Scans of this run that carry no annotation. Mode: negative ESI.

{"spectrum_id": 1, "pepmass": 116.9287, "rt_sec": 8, "mz": [100.9280, 116.9289], "intensity": [100, 57]}

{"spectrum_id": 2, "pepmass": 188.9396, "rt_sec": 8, "mz": [126.9045], "intensity": [100]}

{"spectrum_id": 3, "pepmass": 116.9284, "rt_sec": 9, "mz": [116.9292], "intensity": [100]}

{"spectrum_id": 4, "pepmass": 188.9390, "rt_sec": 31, "mz": [126.9059], "intensity": [100]}

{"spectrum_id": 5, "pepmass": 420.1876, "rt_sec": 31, "mz": [101.0243, 131.0347, 420.1873], "intensity": [76, 100, 94]}

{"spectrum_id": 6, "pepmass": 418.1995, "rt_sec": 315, "mz": [190.0974, 201.1181], "intensity": [100, 68]}

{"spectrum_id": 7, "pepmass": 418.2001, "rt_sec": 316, "mz": [199.0949, 218.0948, 294.9016, 312.9137, 418.1969], "intensity": [74, 100, 95, 56, 70]}

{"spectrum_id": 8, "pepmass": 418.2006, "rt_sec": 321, "mz": [163.0863, 190.0977, 191.0996, 220.1462, 294.9057, 310.1297, 400.8632, 418.1972], "intensity": [70, 100, 28, 34, 42, 33, 35, 94]}

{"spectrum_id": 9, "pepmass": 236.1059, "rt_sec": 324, "mz": [149.9982], "intensity": [100]}

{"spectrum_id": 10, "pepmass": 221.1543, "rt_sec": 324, "mz": [221.1553], "intensity": [100]}

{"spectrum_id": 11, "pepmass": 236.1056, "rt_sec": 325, "mz": [149.9962, 236.1068], "intensity": [64, 100]}

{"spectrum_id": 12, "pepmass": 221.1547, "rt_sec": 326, "mz": [156.9442, 221.1555], "intensity": [66, 100]}

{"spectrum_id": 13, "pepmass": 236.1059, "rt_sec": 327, "mz": [177.0944], "intensity": [100]}

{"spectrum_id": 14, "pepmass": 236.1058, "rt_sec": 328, "mz": [177.0928], "intensity": [100]}

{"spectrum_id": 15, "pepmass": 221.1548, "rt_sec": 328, "mz": [205.1240, 221.1552], "intensity": [32, 100]}

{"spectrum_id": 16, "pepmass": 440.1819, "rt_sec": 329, "mz": [334.8951], "intensity": [100]}

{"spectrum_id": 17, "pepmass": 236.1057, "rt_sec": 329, "mz": [192.1120], "intensity": [100]}

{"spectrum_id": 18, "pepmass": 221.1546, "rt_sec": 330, "mz": [220.1468, 221.0679, 221.1552], "intensity": [36, 15, 100]}

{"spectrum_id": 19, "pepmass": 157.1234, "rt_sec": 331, "mz": [116.9538, 157.1220], "intensity": [25, 100]}

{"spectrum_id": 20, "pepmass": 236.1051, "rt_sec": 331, "mz": [177.0912, 192.1133], "intensity": [93, 100]}

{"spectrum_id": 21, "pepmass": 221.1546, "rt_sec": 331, "mz": [182.9224, 205.1250, 221.1528], "intensity": [28, 38, 100]}

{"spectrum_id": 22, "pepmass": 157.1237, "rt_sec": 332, "mz": [157.1261], "intensity": [100]}

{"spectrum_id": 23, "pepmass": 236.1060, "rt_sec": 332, "mz": [156.9455, 177.0932], "intensity": [84, 100]}

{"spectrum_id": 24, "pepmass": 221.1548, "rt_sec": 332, "mz": [220.1474, 221.1555], "intensity": [68, 100]}

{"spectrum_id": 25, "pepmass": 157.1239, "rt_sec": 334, "mz": [113.0973, 157.1230], "intensity": [100, 100]}

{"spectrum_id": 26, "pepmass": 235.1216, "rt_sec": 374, "mz": [177.0904], "intensity": [100]}

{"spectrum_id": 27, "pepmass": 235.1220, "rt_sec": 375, "mz": [177.0930, 218.0946, 219.1000, 235.1209], "intensity": [100, 21, 16, 37]}

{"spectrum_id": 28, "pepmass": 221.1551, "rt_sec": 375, "mz": [221.1553], "intensity": [100]}

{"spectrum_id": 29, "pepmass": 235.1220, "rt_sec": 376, "mz": [177.0935, 178.0968, 207.1387, 208.1445, 218.0959, 235.1211], "intensity": [100, 17, 15, 14, 29, 47]}

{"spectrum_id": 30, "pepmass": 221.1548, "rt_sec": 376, "mz": [220.1438, 221.1550], "intensity": [14, 100]}

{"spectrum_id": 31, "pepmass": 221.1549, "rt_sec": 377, "mz": [220.1490, 221.1544], "intensity": [18, 100]}

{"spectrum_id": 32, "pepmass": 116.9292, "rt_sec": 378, "mz": [116.9283], "intensity": [100]}

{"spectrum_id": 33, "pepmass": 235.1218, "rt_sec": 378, "mz": [134.0366, 177.0930, 177.1035, 207.1380, 217.0877, 218.0948, 220.0981, 235.1219], "intensity": [13, 100, 17, 29, 16, 29, 16, 50]}

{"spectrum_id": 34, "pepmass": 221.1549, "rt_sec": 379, "mz": [221.1551], "intensity": [100]}

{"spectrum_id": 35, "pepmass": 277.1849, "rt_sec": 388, "mz": [277.1858], "intensity": [100]}

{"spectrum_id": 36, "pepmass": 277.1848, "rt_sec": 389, "mz": [277.1859], "intensity": [100]}

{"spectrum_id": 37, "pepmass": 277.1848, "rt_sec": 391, "mz": [277.1848], "intensity": [100]}

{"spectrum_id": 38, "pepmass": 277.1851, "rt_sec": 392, "mz": [277.1856], "intensity": [100]}

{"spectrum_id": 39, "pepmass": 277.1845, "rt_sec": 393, "mz": [139.9089, 277.1850], "intensity": [14, 100]}

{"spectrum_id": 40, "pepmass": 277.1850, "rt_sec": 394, "mz": [277.1822], "intensity": [100]}

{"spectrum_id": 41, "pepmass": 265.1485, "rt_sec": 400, "mz": [265.1476], "intensity": [100]}

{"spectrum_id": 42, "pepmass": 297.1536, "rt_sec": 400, "mz": [190.9445, 297.1505], "intensity": [18, 100]}

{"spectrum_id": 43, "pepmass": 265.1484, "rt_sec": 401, "mz": [156.9451, 265.1462], "intensity": [24, 100]}

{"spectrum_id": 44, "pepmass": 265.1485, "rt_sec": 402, "mz": [265.1491], "intensity": [100]}

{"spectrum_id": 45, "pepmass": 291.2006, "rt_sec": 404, "mz": [288.8885, 291.2002], "intensity": [14, 100]}

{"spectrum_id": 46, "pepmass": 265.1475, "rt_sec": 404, "mz": [265.1500], "intensity": [100]}

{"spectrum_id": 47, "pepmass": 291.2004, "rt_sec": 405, "mz": [291.2013], "intensity": [100]}

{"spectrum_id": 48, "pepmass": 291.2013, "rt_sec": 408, "mz": [188.9400, 291.2033], "intensity": [42, 100]}

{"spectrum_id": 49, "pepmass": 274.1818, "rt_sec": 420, "mz": [162.9609, 188.9394, 206.9509, 217.1118], "intensity": [17, 55, 39, 100]}

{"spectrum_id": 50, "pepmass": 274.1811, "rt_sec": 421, "mz": [188.9381, 206.9492, 217.1110, 218.1168, 274.1837], "intensity": [62, 36, 100, 19, 36]}

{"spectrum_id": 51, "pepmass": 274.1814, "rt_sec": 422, "mz": [188.9411, 206.9467, 217.1108, 218.1136, 245.1284, 274.1826], "intensity": [68, 27, 100, 18, 12, 23]}

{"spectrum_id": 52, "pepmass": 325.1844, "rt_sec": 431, "mz": [215.1209, 325.1859], "intensity": [6, 100]}

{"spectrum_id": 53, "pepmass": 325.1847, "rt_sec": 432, "mz": [224.3945, 325.1860], "intensity": [9, 100]}

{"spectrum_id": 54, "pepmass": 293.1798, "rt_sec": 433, "mz": [188.9386, 221.1547, 236.1063, 293.1769], "intensity": [100, 85, 25, 72]}

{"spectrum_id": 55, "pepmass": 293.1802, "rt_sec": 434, "mz": [188.9398, 220.1472, 221.1562, 293.1799], "intensity": [100, 44, 22, 80]}

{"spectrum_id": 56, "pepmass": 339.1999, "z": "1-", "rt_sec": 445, "mz": [295.9009, 339.1997], "intensity": [6, 100]}

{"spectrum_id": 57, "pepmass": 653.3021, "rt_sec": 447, "mz": [326.1850, 653.3023], "intensity": [32, 100]}

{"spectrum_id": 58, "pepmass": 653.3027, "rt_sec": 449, "mz": [339.2045, 653.3021], "intensity": [15, 100]}

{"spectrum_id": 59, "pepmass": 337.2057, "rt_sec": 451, "mz": [167.1983, 319.7796, 337.2024, 337.2089], "intensity": [29, 43, 100, 88]}

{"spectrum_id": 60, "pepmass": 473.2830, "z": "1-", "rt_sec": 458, "mz": [473.2485, 473.2838], "intensity": [8, 100]}

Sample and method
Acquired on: Bruker timsTOF
Run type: blank
Dataset: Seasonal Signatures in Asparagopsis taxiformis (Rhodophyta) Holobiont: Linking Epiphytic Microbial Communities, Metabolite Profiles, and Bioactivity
